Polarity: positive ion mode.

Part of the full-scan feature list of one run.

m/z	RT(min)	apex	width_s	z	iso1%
226.185	7.35	8.1e0	5	-	-
176.974	7.37	5.1e0	4	-	-
143.960	7.37	1.5e1	7	-	-
114.970	7.38	1.0e1	6	-	-
140.995	7.38	7.9e0	3	-	-
259.894	7.38	3.0e0	4	-	-
169.987	7.40	1.9e1	4	-	-
111.985	7.40	1.7e1	9	-	-
142.966	7.40	1.1e1	4	-	-
158.007	7.41	1.9e1	7	-	-
565.306	7.41	2.0e0	5	-	-
100.513	7.42	1.5e1	4	-	-
155.983	7.42	5.6e0	5	-	-
112.018	7.42	3.5e1	27	-	-
117.934	7.42	5.1e0	4	-	-
427.116	7.43	4.1e0	3	-	-
110.021	7.44	2.4e1	25	-	-
301.972	7.44	3.0e0	3	-	-
103.017	7.45	2.0e0	4	-	-
102.091	7.46	7.8e0	4	-	-
275.896	7.46	6.1e0	2	-	-
124.962	7.47	4.1e0	6	-	-
142.967	7.48	9.1e0	4	-	-
113.019	7.48	8.1e0	3	-	-
176.965	7.48	2.0e0	6	-	-
323.093	7.48	3.3e1	4	-	-
100.508	7.48	1.7e1	12	-	-
154.995	7.48	1.6e1	8	-	-
112.955	7.48	7.1e0	4	-	-
154.991	7.49	1.6e1	5	-	-
127.971	7.49	6.1e0	4	-	-
115.963	7.50	1.5e1	7	-	-
110.518	7.50	4.1e0	4	-	-
111.991	7.51	1.8e1	5	-	-
156.966	7.51	8.0e0	3	-	-
100.012	7.51	6.9e0	8	-	-
193.129	7.52	9.1e0	4	-	-
612.304	7.53	1.6e1	4	-	-
389.182	7.53	8.1e0	3	-	-
166.132	7.53	8.1e0	3	-	-
384.177	7.53	7.2e0	4	-	-
112.523	7.53	6.1e0	7	-	-
171.095	7.54	6.1e0	3	-	-
101.011	7.54	3.0e0	5	-	-
149.133	7.55	3.4e1	7	-	-
111.523	7.55	1.2e1	14	-	-
716.428	7.55	1.0e1	5	-	-
130.007	7.55	7.5e0	9	-	-
387.171	7.56	2.3e1	8	-	-
133.102	7.56	1.3e1	5	-	-
213.148	7.56	1.0e1	5	-	-
102.013	7.57	7.7e0	3	-	-
127.974	7.58	3.0e0	5	-	-
150.130	7.59	4.1e0	4	-	-
165.132	7.59	3.1e1	5	-	-
117.935	7.59	4.1e0	4	-	-
171.997	7.60	1.2e1	6	-	-
387.181	7.61	2.1e1	6	-	-
313.238	7.61	5.1e0	4	-	-
140.999	7.61	5.1e0	5	-	-
102.086	7.61	5.1e0	9	-	-
153.008	7.62	3.0e0	4	-	-
124.957	7.62	3.0e0	4	-	-
101.011	7.64	4.1e0	4	-	-
135.119	7.64	1.3e1	5	-	-
601.336	7.64	1.1e1	4	-	-
114.975	7.64	8.1e0	3	-	-
178.130	7.64	4.1e0	5	-	-
167.146	7.65	1.0e1	3	-	-
121.104	7.65	9.1e0	11	-	-
213.161	7.65	6.1e0	4	-	-
109.100	7.65	4.1e0	3	-	-
158.010	7.66	1.8e1	9	-	-
121.111	7.66	8.5e0	7	-	-
133.106	7.67	1.8e1	4	-	-
280.108	7.67	1.1e1	4	-	-
145.933	7.67	1.1e1	15	-	-
112.019	7.68	3.1e1	5	-	-
125.980	7.68	3.0e0	5	-	-
266.061	7.69	1.6e1	3	-	-
119.088	7.69	1.4e1	4	-	-
198.160	7.69	7.1e0	5	-	-
273.081	7.70	1.0e1	6	-	-
142.958	7.70	2.0e0	5	-	-
113.097	7.70	3.0e0	3	-	-
110.521	7.71	3.0e0	3	-	-
158.005	7.72	1.8e1	5	-	-
113.017	7.72	7.1e0	5	-	-
139.984	7.74	1.6e1	7	-	-
236.072	7.74	5.1e0	4	-	-
180.147	7.75	1.2e1	5	-	-
137.132	7.75	9.1e0	4	-	-
142.992	7.75	5.1e0	7	-	-
102.016	7.75	7.4e0	10	-	-
126.963	7.76	8.1e0	4	-	-
184.986	7.77	1.7e1	5	-	-
111.525	7.79	1.3e1	4	-	-
153.990	7.79	9.1e0	7	-	-
112.521	7.81	5.1e0	4	-	-
101.012	7.81	2.0e0	6	-	-
